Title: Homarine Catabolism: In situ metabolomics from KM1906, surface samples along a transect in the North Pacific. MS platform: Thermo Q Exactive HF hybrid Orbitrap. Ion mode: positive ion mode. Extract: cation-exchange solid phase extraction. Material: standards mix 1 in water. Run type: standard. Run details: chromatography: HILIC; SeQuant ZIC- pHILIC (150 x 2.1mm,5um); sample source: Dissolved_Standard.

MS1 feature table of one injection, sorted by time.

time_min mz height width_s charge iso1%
4.85 104.058 6.6e4 26 - -
4.87 207.113 8.3e4 13 - -
4.87 74.061 8.2e4 6 - -
4.87 98.097 7.5e4 22 - -
4.87 95.050 6.4e4 10 - -
4.88 499.102 6.9e4 6 - -
4.88 203.139 6.4e4 9 - -
4.88 212.165 6.2e4 13 - -
4.88 416.067 3.8e4 7 - -
4.90 368.426 1.2e5 17 - -
4.90 131.049 9.9e4 26 - -
4.90 343.154 8.9e4 17 - -
4.90 114.111 8.0e4 14 - -
4.90 101.071 6.4e4 23 - -
4.90 189.114 5.9e4 28 - -
4.91 194.077 9.3e4 36 - -
4.91 107.050 8.4e4 23 - -
4.91 174.113 8.1e4 40 - -
4.91 95.019 6.3e4 9 - -
4.91 215.088 5.0e4 9 - -
4.93 88.113 1.2e5 29 - -
4.93 172.120 8.9e4 29 - -
4.93 114.383 7.2e4 12 - -
4.96 155.093 1.2e5 20 - -
4.96 144.081 1.1e5 40 - -
4.96 85.077 1.0e5 19 - -
4.96 227.314 6.8e4 23 - -
4.96 407.266 5.6e4 6 - -
4.96 158.030 4.6e4 15 - -
4.97 77.039 4.9e4 7 - -
4.97 60.058 4.7e4 7 - -
4.99 217.089 5.5e4 15 - -
5.00 178.123 6.7e4 44 - -
5.00 271.275 6.3e4 138 - -
5.00 384.359 5.3e4 12 - -
5.00 216.096 4.8e4 20 - -
5.02 273.127 6.1e4 8 - -
5.02 493.328 5.9e4 19 - -
5.04 233.112 5.9e4 9 - -
5.05 107.071 6.8e4 30 - -
5.05 61.049 6.6e4 4 - -
5.05 195.123 5.2e4 28 - -
5.05 114.157 4.5e4 17 - -
5.05 185.173 4.5e4 18 - -
5.07 116.073 8.4e4 27 - -
5.07 93.071 6.7e4 12 - -
5.08 217.015 1.2e5 28 - -
5.08 451.401 1.0e5 27 - -
5.08 114.111 5.4e4 5 - -
5.08 407.266 4.9e4 16 - -
5.10 409.105 8.8e4 31 - -
5.10 115.095 5.3e4 20 - -
5.11 336.326 1.0e5 117 - -
5.11 352.199 6.8e4 22 - -
5.13 228.123 1.1e5 28 - -
5.13 219.013 6.5e4 20 - -
5.13 131.118 4.3e4 18 - -
5.14 161.101 5.9e4 9 - -
5.14 86.072 4.7e4 22 - -
5.14 115.964 4.2e4 33 - -
5.14 199.181 3.8e4 8 - -
5.14 454.373 3.8e4 88 - -
5.14 245.195 3.1e4 4 - -
5.16 141.114 1.1e5 51 - -
5.16 113.751 7.5e4 23 - -
5.16 171.138 6.5e4 17 - -
5.16 164.971 6.3e4 16 - -
5.16 60.058 5.4e4 8 - -
5.16 228.233 4.8e4 12 - -
5.16 316.285 4.5e4 47 - -
5.16 73.066 4.2e4 9 - -
5.16 158.986 3.5e4 7 - -
5.17 475.298 5.7e4 74 - -
5.17 327.149 3.8e4 17 - -
5.17 177.075 3.7e4 10 - -
5.17 155.107 3.3e4 62 - -
5.17 84.081 3.2e4 61 - -
5.19 141.139 4.7e4 27 - -
5.19 198.128 4.4e4 13 - -
5.19 215.088 4.0e4 6 - -
5.19 288.254 3.8e4 20 - -
5.20 251.992 3.9e4 8 - -
5.20 286.213 3.2e4 83 - -
5.22 359.205 3.7e4 9 - -
5.22 243.207 3.6e4 28 - -
5.22 389.215 3.4e4 13 - -
5.22 437.347 3.3e4 7 - -
5.22 356.280 3.1e4 41 - -
5.25 299.258 4.7e4 22 - -
5.25 157.134 4.6e4 50 - -
5.25 172.153 3.3e4 38 - -
5.26 98.985 6.3e4 51 - -
5.26 438.379 3.9e4 50 - -
5.26 302.306 3.3e4 50 - -
5.26 137.052 2.5e4 7 - -
5.28 292.015 4.0e4 95 - -
5.30 72.045 3.1e4 11 - -
5.30 65.027 2.7e4 35 - -
5.30 185.154 2.6e4 8 - -
5.30 416.374 2.4e4 12 - -
5.31 399.251 3.6e4 80 - -
5.31 60.057 3.3e4 10 - -
5.31 90.056 3.0e4 10 - -
5.31 218.212 2.7e4 29 - -
5.33 114.111 4.7e4 21 - -
5.33 256.166 4.1e4 12 - -
5.34 314.092 5.7e4 24 - -
5.34 261.243 3.4e4 38 - -
5.34 131.082 3.2e4 8 - -
5.34 210.029 3.0e4 20 - -
5.34 164.107 2.7e4 7 - -
5.34 239.149 2.5e4 5 - -
5.36 118.123 7.9e4 14 - -
5.36 242.223 2.6e4 26 - -
5.36 180.102 2.5e4 24 - -
5.36 264.160 2.4e4 23 - -
5.37 269.211 3.3e4 11 - -
5.37 304.248 2.9e4 18 - -
5.37 191.111 2.6e4 9 - -
5.37 184.181 2.5e4 11 - -
5.39 126.092 3.3e4 19 - -
5.39 156.102 3.0e4 9 - -
5.39 222.950 2.6e4 6 - -
5.39 252.145 2.6e4 16 - -
5.39 183.102 2.5e4 13 - -
5.40 239.128 3.9e4 18 - -
5.40 134.118 3.4e4 13 - -
5.40 255.232 2.6e4 16 - -
5.40 437.346 2.6e4 23 - -
5.42 709.516 3.3e4 70 - -
5.42 354.052 3.0e4 33 - -
5.42 164.079 2.5e4 8 - -
5.43 285.200 5.4e4 81 - -
5.43 171.102 3.1e4 12 - -
5.43 193.134 3.0e4 72 - -
5.43 231.123 2.7e4 6 - -
5.43 117.111 2.6e4 17 - -
5.43 206.140 2.4e4 8 - -
5.45 334.311 3.0e4 32 - -
5.46 60.058 2.8e4 14 - -
5.46 521.360 2.7e4 16 - -
5.46 399.395 2.4e4 7 - -
5.48 268.155 3.6e4 24 - -
5.48 110.060 2.8e4 36 - -
5.48 155.118 2.6e4 25 - -
5.48 123.081 2.5e4 13 - -
5.49 143.107 3.6e4 14 - -
5.49 97.017 3.3e4 58 - -
5.49 191.164 2.7e4 14 - -
5.49 165.091 2.4e4 12 - -
5.51 520.356 7.7e4 66 - -
5.51 127.112 2.5e4 24 - -
5.54 297.050 6.4e4 38 - -
5.54 138.092 3.8e4 21 - -
5.54 262.144 3.5e4 13 - -
5.54 229.073 3.3e4 38 - -
5.54 482.405 3.0e4 9 - -
5.55 60.058 3.2e4 15 - -
5.55 101.060 2.9e4 12 - -
5.57 257.153 2.9e4 11 - -
5.58 222.950 2.8e4 5 - -
5.58 437.374 2.6e4 26 - -
5.58 199.054 2.5e4 16 - -
5.58 195.138 2.4e4 25 - -
5.58 272.222 2.4e4 5 - -
5.60 312.041 4.0e4 80 - -
5.60 219.048 2.7e4 24 - -
5.60 144.077 2.6e4 25 - -
5.60 151.112 2.4e4 16 - -
5.62 82.053 3.6e4 91 - -
5.62 258.279 3.0e4 11 - -
5.62 424.363 2.9e4 13 - -
5.62 202.964 2.9e4 6 - -
5.62 131.082 2.5e4 19 - -
5.63 181.123 3.3e4 29 - -
5.65 158.118 6.3e4 38 - -
5.65 131.163 3.5e4 90 - -
5.65 216.160 3.1e4 13 - -
5.65 123.965 2.9e4 24 - -
5.66 96.056 6.7e4 9 - -
5.66 96.045 5.7e4 39 - -
5.66 199.181 4.7e4 53 - -
5.66 120.056 4.0e4 5 - -
5.66 213.160 3.2e4 50 - -
5.66 125.082 3.1e4 42 - -
5.66 294.952 2.9e4 25 - -
5.66 84.056 2.8e4 17 - -
5.66 90.056 2.7e4 24 - -
5.66 380.338 2.7e4 11 - -
5.66 128.071 2.6e4 5 - -
5.66 73.066 2.5e4 22 - -
5.66 126.066 2.5e4 8 - -
5.66 68.050 2.4e4 18 - -
5.66 200.165 2.4e4 12 - -
5.66 324.846 2.4e4 17 - -
5.68 88.040 8.7e4 36 - -
5.68 107.061 4.1e4 31 - -
5.68 384.979 3.1e4 25 - -
5.68 70.041 2.9e4 8 - -
5.69 125.108 1.1e5 93 - -
